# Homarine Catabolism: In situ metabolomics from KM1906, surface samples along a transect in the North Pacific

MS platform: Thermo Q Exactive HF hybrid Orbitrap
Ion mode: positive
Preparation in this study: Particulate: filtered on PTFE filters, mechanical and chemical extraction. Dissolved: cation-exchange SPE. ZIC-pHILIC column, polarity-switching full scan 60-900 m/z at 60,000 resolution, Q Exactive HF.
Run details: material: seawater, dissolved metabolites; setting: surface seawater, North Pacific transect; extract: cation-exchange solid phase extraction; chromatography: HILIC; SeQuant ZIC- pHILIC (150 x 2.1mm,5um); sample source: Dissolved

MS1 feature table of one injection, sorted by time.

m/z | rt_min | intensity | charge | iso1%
229.143 | 1.71 | 3.0e4 | - | -
241.144 | 1.71 | 2.7e4 | - | -
304.212 | 1.71 | 2.7e4 | - | -
157.086 | 1.73 | 4.7e4 | - | -
148.097 | 1.73 | 3.4e4 | - | -
93.070 | 1.74 | 5.0e4 | - | -
236.186 | 1.74 | 4.8e4 | - | -
177.127 | 1.74 | 4.0e4 | - | -
268.154 | 1.74 | 3.9e4 | - | -
226.144 | 1.74 | 3.7e4 | - | -
294.191 | 1.74 | 3.2e4 | - | -
243.159 | 1.74 | 3.0e4 | - | -
202.107 | 1.74 | 3.0e4 | - | -
178.086 | 1.74 | 2.5e4 | - | -
227.164 | 1.76 | 6.9e4 | - | -
186.149 | 1.76 | 6.3e4 | - | -
204.102 | 1.76 | 6.0e4 | - | -
197.117 | 1.76 | 5.5e4 | - | -
87.045 | 1.76 | 5.1e4 | - | -
199.169 | 1.76 | 5.1e4 | - | -
218.175 | 1.76 | 4.5e4 | - | -
178.123 | 1.76 | 4.2e4 | - | -
179.107 | 1.76 | 4.1e4 | - | -
168.138 | 1.76 | 3.4e4 | - | -
190.050 | 1.76 | 3.3e4 | - | -
151.112 | 1.77 | 7.5e4 | - | -
210.134 | 1.77 | 5.1e4 | - | -
131.107 | 1.77 | 5.0e4 | - | -
232.154 | 1.77 | 4.9e4 | - | -
127.112 | 1.77 | 4.9e4 | - | -
290.233 | 1.77 | 3.7e4 | - | -
247.111 | 1.77 | 3.5e4 | - | -
254.175 | 1.77 | 2.3e4 | - | -
203.139 | 1.77 | 2.2e4 | - | -
241.180 | 1.77 | 2.2e4 | - | -
166.144 | 1.79 | 6.4e4 | - | -
137.096 | 1.79 | 6.1e4 | - | -
154.123 | 1.79 | 5.1e4 | - | -
290.196 | 1.79 | 4.8e4 | - | -
262.201 | 1.79 | 4.1e4 | - | -
201.112 | 1.79 | 4.0e4 | - | -
173.117 | 1.79 | 4.0e4 | - | -
133.101 | 1.79 | 3.8e4 | - | -
237.196 | 1.79 | 3.5e4 | - | -
172.146 | 1.79 | 3.5e4 | - | -
192.102 | 1.79 | 3.2e4 | - | -
145.134 | 1.79 | 2.8e4 | - | -
99.044 | 1.79 | 2.8e4 | - | -
264.069 | 1.79 | 2.4e4 | - | -
180.138 | 1.79 | 2.2e4 | - | -
165.091 | 1.80 | 6.8e4 | - | -
146.118 | 1.80 | 6.0e4 | - | -
164.107 | 1.80 | 3.6e4 | - | -
136.112 | 1.80 | 2.6e4 | - | -
388.212 | 1.80 | 2.5e4 | - | -
157.142 | 1.80 | 2.3e4 | - | -
68.050 | 1.80 | 2.1e4 | - | -
208.127 | 1.82 | 5.8e4 | - | -
179.064 | 1.82 | 5.6e4 | - | -
105.045 | 1.82 | 4.8e4 | - | -
217.191 | 1.82 | 4.5e4 | - | -
241.227 | 1.82 | 3.6e4 | - | -
208.170 | 1.82 | 3.5e4 | - | -
203.062 | 1.82 | 3.4e4 | - | -
170.154 | 1.82 | 3.0e4 | - | -
304.248 | 1.82 | 2.9e4 | - | -
402.233 | 1.82 | 2.8e4 | - | -
212.128 | 1.82 | 2.8e4 | - | -
306.228 | 1.82 | 2.5e4 | - | -
331.214 | 1.82 | 2.5e4 | - | -
88.051 | 1.82 | 2.2e4 | - | -
136.076 | 1.83 | 6.8e4 | - | -
231.159 | 1.83 | 6.8e4 | - | -
135.096 | 1.83 | 6.7e4 | - | -
182.118 | 1.83 | 6.1e4 | - | -
150.091 | 1.83 | 5.0e4 | - | -
318.238 | 1.83 | 3.9e4 | - | -
227.324 | 1.83 | 3.4e4 | - | -
204.123 | 1.83 | 3.3e4 | - | -
99.081 | 1.83 | 2.8e4 | - | -
117.111 | 1.83 | 2.6e4 | - | -
149.133 | 1.83 | 2.6e4 | - | -
286.156 | 1.85 | 5.7e4 | - | -
176.107 | 1.85 | 4.3e4 | - | -
204.159 | 1.85 | 3.9e4 | - | -
227.128 | 1.85 | 3.7e4 | - | -
242.223 | 1.85 | 3.6e4 | - | -
175.133 | 1.85 | 3.0e4 | - | -
536.166 | 1.85 | 2.9e4 | - | -
243.207 | 1.85 | 2.6e4 | - | -
66.035 | 1.85 | 2.5e4 | - | -
158.097 | 1.85 | 2.5e4 | - | -
72.045 | 1.85 | 2.4e4 | - | -
166.123 | 1.87 | 4.7e4 | - | -
103.076 | 1.87 | 4.5e4 | - | -
302.185 | 1.87 | 4.0e4 | - | -
133.084 | 1.87 | 3.9e4 | - | -
187.133 | 1.87 | 3.9e4 | - | -
301.178 | 1.87 | 3.4e4 | - | -
172.076 | 1.88 | 6.4e4 | - | -
345.168 | 1.88 | 5.6e4 | - | -
314.181 | 1.88 | 5.0e4 | - | -
160.133 | 1.88 | 3.7e4 | - | -
327.201 | 1.88 | 3.6e4 | - | -
174.149 | 1.88 | 2.6e4 | - | -
128.107 | 1.90 | 7.6e4 | - | -
159.113 | 1.90 | 3.3e4 | - | -
267.180 | 1.90 | 3.2e4 | - | -
235.081 | 1.90 | 2.7e4 | - | -
680.480 | 1.90 | 2.4e4 | - | -
298.157 | 1.91 | 7.0e4 | - | -
348.248 | 1.91 | 5.9e4 | - | -
125.036 | 1.91 | 4.4e4 | - | -
324.167 | 1.91 | 3.4e4 | - | -
278.160 | 1.91 | 3.3e4 | - | -
299.162 | 1.91 | 2.8e4 | - | -
222.091 | 1.91 | 2.5e4 | - | -
88.096 | 1.91 | 2.3e4 | - | -
475.297 | 1.91 | 2.2e4 | - | -
157.170 | 1.91 | 2.0e4 | - | -
116.071 | 1.93 | 5.4e4 | - | -
284.174 | 1.93 | 3.2e4 | - | -
138.055 | 1.93 | 3.1e4 | - | -
222.149 | 1.93 | 2.9e4 | - | -
83.086 | 1.93 | 2.7e4 | - | -
156.081 | 1.93 | 2.2e4 | - | -
125.060 | 1.94 | 7.4e4 | - | -
152.107 | 1.94 | 5.5e4 | - | -
187.126 | 1.94 | 3.3e4 | - | -
168.066 | 1.94 | 3.1e4 | - | -
114.105 | 1.94 | 2.5e4 | - | -
199.144 | 1.94 | 2.3e4 | - | -
111.067 | 1.94 | 1.8e4 | - | -
120.081 | 1.94 | 1.7e4 | - | -
121.029 | 1.96 | 6.6e4 | - | -
154.086 | 1.96 | 6.0e4 | - | -
270.155 | 1.96 | 4.6e4 | - | -
339.088 | 1.96 | 2.7e4 | - | -
250.052 | 1.96 | 2.7e4 | - | -
191.164 | 1.96 | 2.3e4 | - | -
248.164 | 1.96 | 2.0e4 | - | -
220.133 | 1.97 | 6.7e4 | - | -
209.138 | 1.97 | 6.6e4 | - | -
211.087 | 1.97 | 3.6e4 | - | -
130.065 | 1.97 | 2.7e4 | - | -
318.028 | 1.97 | 2.3e4 | - | -
296.170 | 1.97 | 2.2e4 | - | -
438.379 | 1.97 | 2.0e4 | - | -
150.085 | 1.99 | 3.9e4 | - | -
192.160 | 1.99 | 3.0e4 | - | -
285.147 | 1.99 | 2.7e4 | - | -
144.081 | 1.99 | 2.5e4 | - | -
264.160 | 1.99 | 2.4e4 | - | -
225.134 | 1.99 | 2.1e4 | - | -
242.175 | 1.99 | 2.0e4 | - | -
148.076 | 2.01 | 7.6e4 | - | -
149.096 | 2.01 | 6.9e4 | - | -
225.110 | 2.01 | 3.3e4 | - | -
179.107 | 2.01 | 1.9e4 | - | -
220.154 | 2.02 | 6.2e4 | - | -
81.070 | 2.02 | 3.0e4 | - | -
292.212 | 2.02 | 2.1e4 | - | -
85.065 | 2.04 | 6.5e4 | - | -
250.086 | 2.04 | 3.5e4 | - | -
131.086 | 2.04 | 2.7e4 | - | -
288.113 | 2.04 | 2.5e4 | - | -
314.148 | 2.04 | 2.2e4 | - | -
177.102 | 2.04 | 2.2e4 | - | -
173.117 | 2.05 | 4.2e4 | - | -
153.102 | 2.05 | 3.3e4 | - | -
218.175 | 2.05 | 2.3e4 | - | -
284.206 | 2.05 | 2.2e4 | - | -
493.327 | 2.05 | 2.0e4 | - | -
156.991 | 2.05 | 1.9e4 | - | -
445.000 | 2.07 | 3.2e4 | - | -
278.196 | 2.07 | 3.0e4 | - | -
289.121 | 2.07 | 2.9e4 | - | -
208.133 | 2.07 | 2.7e4 | - | -
181.133 | 2.07 | 2.2e4 | - | -
87.045 | 2.07 | 2.0e4 | - | -
185.128 | 2.07 | 2.0e4 | - | -
215.128 | 2.07 | 1.8e4 | - | -
127.039 | 2.08 | 7.4e4 | - | -
191.091 | 2.08 | 4.4e4 | - | -
264.115 | 2.08 | 4.1e4 | - | -
457.071 | 2.08 | 3.5e4 | - | -
226.128 | 2.08 | 3.2e4 | - | -
214.180 | 2.08 | 2.3e4 | - | -
220.097 | 2.08 | 2.3e4 | - | -
136.112 | 2.08 | 2.1e4 | - | -
186.185 | 2.08 | 2.0e4 | - | -
190.144 | 2.08 | 1.9e4 | - | -
490.058 | 2.10 | 5.7e4 | - | -
435.089 | 2.10 | 5.2e4 | - | -
240.123 | 2.10 | 3.7e4 | - | -
155.070 | 2.10 | 3.1e4 | - | -
468.076 | 2.10 | 2.6e4 | - | -
109.076 | 2.10 | 2.6e4 | - | -
169.134 | 2.10 | 2.2e4 | - | -
360.181 | 2.10 | 1.9e4 | - | -
